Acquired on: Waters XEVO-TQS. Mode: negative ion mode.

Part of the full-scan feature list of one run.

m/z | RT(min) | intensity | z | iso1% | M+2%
192.753 | 4.37 | 1.3e6 | - | - | -
155.174 | 4.37 | 1.2e6 | - | - | -
174.764 | 4.37 | 1.1e6 | - | - | -
204.084 | 4.37 | 1.0e6 | - | - | -
254.721 | 4.37 | 9.0e5 | - | - | -
165.353 | 4.41 | 1.3e6 | - | - | -
118.875 | 4.41 | 1.1e6 | - | - | -
118.747 | 4.41 | 8.5e5 | - | - | -
173.228 | 4.45 | 2.7e6 | - | - | -
173.164 | 4.45 | 2.6e6 | - | - | -
161.000 | 4.45 | 1.7e6 | - | - | -
140.962 | 4.45 | 1.2e6 | - | - | -
274.630 | 4.45 | 8.4e5 | - | - | -
154.918 | 4.50 | 1.9e6 | - | - | -
273.669 | 4.50 | 1.5e6 | - | - | -
239.869 | 4.50 | 1.3e6 | - | - | -
166.826 | 4.50 | 1.1e6 | - | - | -
159.143 | 4.50 | 6.0e5 | - | - | -
172.651 | 4.54 | 3.0e6 | - | - | -
94.483 | 4.54 | 1.6e6 | - | - | -
141.218 | 4.54 | 1.2e6 | - | - | -
282.887 | 4.54 | 1.2e6 | - | - | -
119.195 | 4.54 | 9.0e5 | - | - | -
282.951 | 4.59 | 2.0e6 | - | - | -
173.356 | 4.59 | 1.9e6 | - | - | -
197.298 | 4.59 | 1.3e6 | - | - | -
203.764 | 4.59 | 9.8e5 | - | - | -
123.741 | 4.59 | 7.4e5 | - | - | -
155.046 | 4.63 | 2.8e6 | - | - | -
154.790 | 4.63 | 1.9e6 | - | - | -
155.238 | 4.63 | 1.4e6 | - | - | -
272.965 | 4.63 | 1.4e6 | - | - | -
119.067 | 4.63 | 1.3e6 | - | - | -
196.082 | 4.63 | 1.3e6 | - | - | -
283.015 | 4.63 | 1.1e6 | - | - | -
325.072 | 4.63 | 9.5e5 | - | - | -
200.499 | 4.63 | 8.9e5 | - | - | -
163.113 | 4.63 | 8.7e5 | - | - | -
173.036 | 4.67 | 4.3e6 | - | - | -
94.867 | 4.67 | 3.4e6 | - | - | -
